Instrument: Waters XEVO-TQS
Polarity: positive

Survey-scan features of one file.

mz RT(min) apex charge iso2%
583.957 7.80 6.0e6 - -
446.461 7.86 1.4e7 - -
607.896 7.86 7.6e6 - -
799.023 7.86 6.0e6 - -
622.938 7.91 8.1e6 - -
623.387 7.91 7.5e6 - -
607.960 7.91 7.5e6 - -
562.642 7.91 7.4e6 - -
650.334 7.91 6.6e6 - -
583.893 7.96 7.4e6 - -
474.242 7.96 6.7e6 - -
752.490 7.96 6.2e6 - -
118.433 8.01 8.8e6 - -
578.900 8.01 7.8e6 - -
563.858 8.01 7.7e6 - -
358.313 8.07 7.3e6 - -
754.795 8.07 7.1e6 - -
667.232 8.07 6.9e6 - -
535.117 8.07 6.3e6 - -
446.525 8.12 1.1e7 - -
606.552 8.12 9.1e6 - -
606.232 8.12 8.4e6 - -
562.578 8.12 8.0e6 - -
667.040 8.12 6.8e6 - -
445.693 8.17 1.1e7 - -
490.693 8.17 8.6e6 - -
652.062 8.17 8.0e6 - -
628.315 8.17 7.5e6 - -
562.065 8.17 7.4e6 - -
667.168 8.17 7.0e6 - -
518.090 8.17 7.0e6 - -
651.998 8.17 6.8e6 - -
533.581 8.17 6.7e6 - -
578.836 8.23 9.9e6 - -
518.602 8.23 7.2e6 - -
652.382 8.23 6.6e6 - -
628.187 8.23 6.5e6 - -
518.474 8.23 6.4e6 - -
149.740 8.28 2.1e7 - -
149.676 8.28 1.5e7 - -
797.935 8.28 1.2e7 - -
117.665 8.28 1.1e7 - -
753.642 8.28 9.4e6 - -
496.198 8.28 7.5e6 - -
666.720 8.33 1.1e7 - -
518.346 8.33 9.8e6 - -
579.092 8.33 7.4e6 - -
652.318 8.33 6.2e6 - -
652.126 8.38 8.0e6 - -
540.110 8.38 7.7e6 - -
754.858 8.38 7.1e6 - -
651.806 8.38 6.9e6 - -
539.918 8.38 6.9e6 - -
584.085 8.38 6.6e6 - -
491.013 8.38 6.3e6 - -
579.412 8.38 6.0e6 - -
150.060 8.44 2.6e7 - -
753.770 8.44 1.2e7 - -
563.986 8.44 7.5e6 - -
579.156 8.44 7.0e6 - -
628.123 8.44 7.0e6 - -
842.163 8.44 6.9e6 - -
520.202 8.44 6.3e6 - -
584.661 8.44 6.3e6 - -
149.804 8.49 2.1e7 - -
652.254 8.49 7.6e6 - -
520.267 8.49 6.7e6 - -
496.326 8.49 6.7e6 - -
628.507 8.49 6.5e6 - -
358.249 8.49 6.2e6 - -
490.821 8.49 6.0e6 - -
628.379 8.54 7.8e6 - -
755.114 8.54 7.3e6 - -
666.848 8.54 6.4e6 - -
118.305 8.59 1.9e7 - -
578.772 8.59 8.9e6 - -
606.296 8.59 8.4e6 - -
446.589 8.59 8.2e6 - -
622.938 8.59 7.2e6 - -
520.075 8.59 6.6e6 - -
520.138 8.59 6.3e6 - -
150.381 8.65 1.7e7 - -
150.445 8.65 1.1e7 - -
797.743 8.65 9.2e6 - -
149.612 8.65 8.1e6 - -
540.046 8.65 7.4e6 - -
358.121 8.65 7.3e6 - -
534.861 8.65 7.2e6 - -
474.114 8.65 6.1e6 - -
150.253 8.70 2.2e7 - -
149.932 8.70 2.1e7 - -
150.317 8.70 1.8e7 - -
607.768 8.70 6.5e6 - -
798.767 8.70 6.2e6 - -
518.154 8.75 8.6e6 - -
628.443 8.75 7.8e6 - -
535.309 8.75 7.6e6 - -
608.024 8.75 7.4e6 - -
711.334 8.75 6.7e6 - -
608.472 8.75 6.3e6 - -
